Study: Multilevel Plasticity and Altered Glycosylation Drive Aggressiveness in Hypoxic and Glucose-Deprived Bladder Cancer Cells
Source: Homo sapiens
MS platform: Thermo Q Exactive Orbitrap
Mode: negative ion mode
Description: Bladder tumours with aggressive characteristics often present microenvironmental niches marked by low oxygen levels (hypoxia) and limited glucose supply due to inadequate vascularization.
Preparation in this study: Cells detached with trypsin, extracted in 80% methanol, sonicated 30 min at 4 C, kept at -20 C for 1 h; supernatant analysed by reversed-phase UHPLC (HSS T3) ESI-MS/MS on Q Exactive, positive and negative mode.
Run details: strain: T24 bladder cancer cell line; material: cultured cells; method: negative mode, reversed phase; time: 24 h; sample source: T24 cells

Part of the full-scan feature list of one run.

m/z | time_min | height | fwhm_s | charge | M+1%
115.9198 | 17.18 | 6.0e4 | 19 | - | -
328.8862 | 17.20 | 7.2e4 | 42 | - | -
207.9410 | 17.20 | 6.4e4 | 16 | - | -
165.0404 | 17.20 | 6.1e4 | 11 | - | -
190.8584 | 17.23 | 7.1e4 | 28 | - | -
316.8267 | 17.23 | 5.6e4 | 15 | - | -
186.8641 | 17.25 | 7.4e4 | 16 | - | -
316.8717 | 17.25 | 6.5e4 | 9 | - | -
197.9638 | 17.25 | 5.5e4 | 16 | - | -
154.9469 | 17.27 | 6.0e4 | 36 | - | -
265.9160 | 17.27 | 5.2e4 | 15 | - | -
179.0027 | 17.29 | 1.0e5 | 20 | - | -
99.0078 | 17.29 | 7.1e4 | 56 | - | -
278.9435 | 17.29 | 6.5e4 | 45 | - | -
305.9105 | 17.29 | 5.9e4 | 11 | - | -
165.9023 | 17.29 | 5.6e4 | 16 | - | -
248.9133 | 17.34 | 6.6e4 | 38 | - | -
274.8758 | 17.34 | 5.5e4 | 16 | - | -
285.8780 | 17.34 | 5.3e4 | 8 | - | -
263.8665 | 17.36 | 6.8e4 | 28 | - | -
276.8977 | 17.36 | 5.6e4 | 24 | - | -
392.8348 | 17.36 | 5.6e4 | 12 | - | -
242.9083 | 17.38 | 5.3e4 | 20 | - | -
174.8650 | 17.40 | 6.2e4 | 28 | - | -
174.9636 | 17.45 | 6.8e4 | 13 | - | -
150.9886 | 17.47 | 8.0e4 | 28 | - | -
178.9046 | 17.47 | 6.6e4 | 26 | - | -
280.8797 | 17.49 | 6.2e4 | 13 | - | -
194.9276 | 17.49 | 5.6e4 | 12 | - | -
363.8940 | 17.51 | 7.4e4 | 38 | - | -
165.9022 | 17.54 | 6.1e4 | 5 | - | -
152.0348 | 17.54 | 5.9e4 | 25 | - | -
124.9829 | 17.54 | 5.7e4 | 29 | - | -
174.9493 | 17.56 | 6.4e4 | 16 | - | -
336.8937 | 17.56 | 5.4e4 | 9 | - | -
218.9638 | 17.58 | 6.8e4 | 33 | - | -
469.7991 | 17.58 | 5.9e4 | 11 | - | -
268.8748 | 17.58 | 5.5e4 | 15 | - | -
178.9123 | 17.62 | 7.4e4 | 24 | - | -
174.9636 | 17.62 | 6.8e4 | 13 | - | -
